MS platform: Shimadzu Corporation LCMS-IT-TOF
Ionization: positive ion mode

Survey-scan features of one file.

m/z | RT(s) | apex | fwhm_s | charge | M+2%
172.100 | 781 | 4.3e4 | 21 | - | -
174.963 | 781 | 2.3e4 | 7 | - | -
117.019 | 783 | 2.7e4 | 13 | - | -
91.118 | 788 | 2.0e4 | 9 | - | -
174.957 | 789 | 3.5e4 | 11 | - | -
113.186 | 789 | 2.3e4 | 20 | - | -
190.928 | 791 | 3.6e4 | 12 | - | -
191.023 | 793 | 1.2e5 | 14 | - | -
192.065 | 793 | 5.3e4 | 7 | - | -
113.987 | 795 | 4.0e4 | 23 | - | -
197.059 | 796 | 3.3e4 | 10 | - | -
91.178 | 796 | 2.5e4 | 52 | - | -
191.018 | 798 | 3.5e4 | 10 | - | -
117.019 | 801 | 2.3e4 | 5 | - | -
173.011 | 802 | 2.7e4 | 8 | - | -
158.085 | 802 | 2.6e4 | 14 | - | -
174.963 | 805 | 3.3e4 | 12 | - | -
92.003 | 810 | 4.6e4 | 52 | - | -
158.991 | 812 | 4.0e5 | 93 | - | -
113.180 | 820 | 1.8e4 | 8 | - | -
113.223 | 821 | 2.6e4 | 270 | - | -
113.186 | 824 | 2.0e4 | 18 | - | -
190.928 | 825 | 8.1e4 | 6 | - | -
197.065 | 828 | 8.6e4 | 12 | - | -
113.987 | 830 | 3.3e4 | 22 | - | -
129.020 | 834 | 1.0e5 | 10 | - | -
172.100 | 834 | 3.0e4 | 4 | - | -
197.958 | 836 | 4.7e4 | 10 | - | -
93.004 | 836 | 2.3e4 | 9 | - | -
113.186 | 836 | 1.7e4 | 13 | - | -
174.957 | 837 | 5.8e4 | 16 | - | -
113.180 | 839 | 3.0e4 | 16 | - | -
193.036 | 841 | 3.3e4 | 21 | - | -
197.064 | 845 | 6.3e4 | 5 | - | -
190.929 | 847 | 7.2e4 | 7 | - | -
197.966 | 849 | 4.8e4 | 34 | - | -
172.100 | 850 | 3.4e4 | 15 | - | -
192.930 | 851 | 6.3e4 | 7 | - | -
183.103 | 856 | 1.7e5 | 8 | - | -
91.118 | 857 | 2.0e4 | 8 | - | -
172.100 | 863 | 6.9e4 | 14 | - | -
91.178 | 866 | 2.5e4 | 134 | - | -
113.186 | 866 | 2.0e4 | 10 | - | -
117.019 | 867 | 3.7e4 | 21 | - | -
158.084 | 876 | 3.8e4 | 20 | - | -
184.921 | 878 | 1.9e4 | 9 | - | -
174.957 | 881 | 4.6e4 | 18 | - | -
197.964 | 889 | 1.3e5 | 7 | - | -
190.928 | 890 | 6.2e4 | 22 | - | -
113.987 | 890 | 3.6e4 | 19 | - | -
144.067 | 891 | 3.3e4 | 6 | - | -
178.052 | 892 | 1.8e5 | 25 | - | -
144.923 | 894 | 8.1e4 | 13 | - | -
154.973 | 897 | 1.4e5 | 6 | - | -
152.980 | 903 | 3.6e4 | 7 | - | -
184.921 | 904 | 4.9e4 | 18 | - | -
197.961 | 908 | 1.3e5 | 22 | - | -
154.974 | 909 | 1.4e5 | 16 | - | -
197.065 | 909 | 8.7e4 | 15 | - | -
144.067 | 910 | 6.3e4 | 11 | - | -
144.924 | 912 | 1.8e5 | 16 | - | -
192.931 | 913 | 6.1e4 | 13 | - | -
117.019 | 914 | 3.0e4 | 12 | - | -
99.919 | 915 | 3.3e4 | 13 | - | -
194.919 | 915 | 2.8e4 | 9 | - | -
116.926 | 916 | 1.8e5 | 50 | - | -
174.957 | 916 | 5.1e4 | 32 | - | -
113.186 | 916 | 2.0e4 | 13 | - | -
144.925 | 927 | 1.5e5 | 5 | - | -
197.961 | 927 | 1.1e5 | 7 | - | -
158.992 | 929 | 3.4e5 | 55 | - | -
178.051 | 929 | 2.0e5 | 42 | - | -
197.966 | 929 | 1.6e5 | 8 | - | -
117.922 | 929 | 2.3e4 | 10 | - | -
145.933 | 929 | 2.0e4 | 10 | - | -
99.919 | 932 | 3.0e4 | 12 | - | -
92.004 | 934 | 7.3e4 | 12 | - | -
158.084 | 939 | 4.0e4 | 9 | - | -
172.100 | 941 | 3.0e4 | 23 | - | -
100.927 | 945 | 3.6e4 | 6 | - | -
194.912 | 947 | 4.0e4 | 6 | - | -
190.928 | 947 | 4.0e4 | 9 | - | -
193.035 | 950 | 3.5e4 | 11 | - | -
113.186 | 953 | 2.0e4 | 11 | - | -
91.178 | 953 | 2.0e4 | 10 | - | -
174.956 | 954 | 3.5e4 | 10 | - | -
197.962 | 959 | 1.8e5 | 21 | - | -
91.173 | 964 | 2.0e4 | 7 | - | -
197.963 | 971 | 2.2e5 | 6 | - | -
99.919 | 972 | 2.6e4 | 15 | - | -
197.065 | 974 | 4.7e4 | 11 | - | -
129.020 | 975 | 6.6e4 | 12 | - | -
172.100 | 979 | 3.6e4 | 9 | - | -
197.966 | 981 | 7.9e4 | 7 | - | -
92.003 | 981 | 6.1e4 | 8 | - | -
100.927 | 981 | 3.0e4 | 7 | - | -
197.064 | 988 | 4.9e4 | 6 | - | -
178.051 | 989 | 1.8e5 | 66 | - | -
144.067 | 989 | 2.3e4 | 6 | - | -
192.065 | 990 | 4.3e4 | 7 | - | -
100.927 | 994 | 3.6e4 | 8 | - | -
158.992 | 996 | 3.0e5 | 79 | - | -
113.186 | 998 | 1.7e4 | 14 | - | -
192.931 | 1000 | 6.4e4 | 7 | - | -
172.100 | 1003 | 3.3e4 | 7 | - | -
154.974 | 1007 | 6.3e4 | 16 | - | -
113.186 | 1010 | 2.3e4 | 11 | - | -
180.974 | 1017 | 1.9e5 | 7 | - | -
91.178 | 1018 | 2.0e4 | 6 | - | -
193.035 | 1019 | 2.5e4 | 20 | - | -
184.921 | 1019 | 2.3e4 | 17 | - | -
113.987 | 1020 | 3.0e4 | 7 | - | -
129.015 | 1023 | 3.1e4 | 9 | - | -
197.962 | 1026 | 1.9e5 | 41 | - | -
100.932 | 1026 | 3.8e4 | 8 | - | -
91.173 | 1026 | 2.0e4 | 9 | - | -
192.064 | 1028 | 3.0e4 | 8 | - | -
197.065 | 1031 | 7.4e4 | 12 | - | -
192.931 | 1033 | 3.0e4 | 10 | - | -
92.003 | 1033 | 2.6e4 | 5 | - | -
129.020 | 1034 | 4.3e4 | 7 | - | -
158.083 | 1039 | 3.0e4 | 7 | - | -
197.965 | 1041 | 1.0e5 | 5 | - | -
100.927 | 1043 | 3.7e4 | 14 | - | -
99.919 | 1051 | 3.3e4 | 20 | - | -
172.100 | 1062 | 2.3e4 | 6 | - | -
180.973 | 1065 | 1.8e5 | 19 | - | -
113.987 | 1066 | 2.6e4 | 9 | - | -
145.925 | 1067 | 4.1e4 | 27 | - | -
129.020 | 1067 | 3.3e4 | 18 | - | -
99.924 | 1073 | 3.6e4 | 5 | - | -
92.003 | 1074 | 3.0e4 | 9 | - | -
197.961 | 1077 | 1.7e5 | 47 | - | -
158.990 | 1078 | 2.0e5 | 4 | - | -
197.964 | 1078 | 1.7e5 | 11 | - | -
99.919 | 1078 | 4.0e4 | 9 | - | -
129.020 | 1079 | 3.6e4 | 8 | - | -
152.979 | 1080 | 2.0e4 | 5 | - | -
154.974 | 1081 | 1.0e5 | 25 | - | -
180.970 | 1082 | 1.6e5 | 13 | - | -
145.926 | 1087 | 5.6e4 | 15 | - | -
142.932 | 1089 | 7.6e4 | 9 | - | -
100.929 | 1090 | 1.1e5 | 5 | - | -
116.925 | 1093 | 2.2e5 | 8 | - | -
197.965 | 1094 | 9.5e4 | 11 | - | -
146.927 | 1094 | 4.7e4 | 6 | - | -
113.223 | 1095 | 2.4e4 | 129 | - | -
113.987 | 1095 | 2.3e4 | 11 | - | -
180.973 | 1097 | 2.5e5 | 14 | - | -
158.992 | 1101 | 2.4e5 | 33 | - | -
145.152 | 1104 | 1.7e4 | 5 | - | -
113.186 | 1104 | 1.7e4 | 9 | - | -
152.979 | 1107 | 3.3e4 | 12 | - | -
145.924 | 1113 | 1.4e5 | 21 | - | -
134.892 | 1122 | 4.3e4 | 7 | - | -
197.962 | 1127 | 3.5e5 | 19 | - | -
100.931 | 1127 | 1.7e5 | 7 | - | -
134.898 | 1127 | 3.1e4 | 13 | - | -
113.987 | 1130 | 2.7e4 | 6 | - | -
99.924 | 1131 | 4.0e4 | 9 | - | -
118.923 | 1132 | 3.7e4 | 12 | - | -
145.925 | 1135 | 1.3e5 | 26 | - | -
158.991 | 1140 | 2.2e5 | 13 | - | -
99.919 | 1144 | 3.3e4 | 12 | - | -
118.922 | 1146 | 4.5e4 | 10 | - | -
101.929 | 1146 | 3.6e4 | 10 | - | -
116.925 | 1147 | 4.3e4 | 17 | - | -
145.152 | 1151 | 2.0e4 | 60 | - | -
145.923 | 1154 | 1.6e5 | 15 | - | -
134.892 | 1154 | 5.7e4 | 6 | - | -
183.939 | 1154 | 3.7e4 | 8 | - | -
142.931 | 1158 | 4.9e4 | 13 | - | -
115.921 | 1159 | 4.0e4 | 21 | - | -
100.931 | 1163 | 2.0e5 | 10 | - | -
144.923 | 1164 | 1.1e6 | 140 | - | -
145.194 | 1165 | 2.0e4 | 26 | - | -
183.932 | 1168 | 6.8e4 | 7 | - | -
118.922 | 1173 | 3.6e4 | 26 | - | -
145.922 | 1176 | 1.2e5 | 6 | - | -
99.923 | 1176 | 9.4e4 | 6 | - | -
142.931 | 1182 | 5.0e4 | 10 | - | -
101.929 | 1191 | 3.3e4 | 8 | - | -
145.926 | 1193 | 1.5e5 | 5 | - | -
142.931 | 1194 | 5.3e4 | 9 | - | -
113.987 | 1197 | 4.3e4 | 8 | - | -
186.000 | 1198 | 6.6e4 | 17 | - | -
158.993 | 1201 | 2.3e5 | 97 | - | -
134.891 | 1206 | 3.0e4 | 6 | - | -
113.223 | 1208 | 1.7e4 | 19 | - | -
100.928 | 1212 | 1.3e5 | 10 | - | -
158.989 | 1213 | 1.9e5 | 6 | - | -
180.973 | 1215 | 1.1e5 | 25 | - | -
146.926 | 1216 | 7.5e4 | 5 | - | -
113.186 | 1224 | 1.7e4 | 8 | - | -
154.975 | 1225 | 5.8e4 | 31 | - | -
125.926 | 1226 | 3.0e4 | 22 | - | -
99.925 | 1228 | 3.6e4 | 6 | - | -
134.891 | 1228 | 3.6e4 | 15 | - | -
142.931 | 1234 | 4.3e4 | 15 | - | -
146.969 | 1234 | 3.0e4 | 4 | - | -
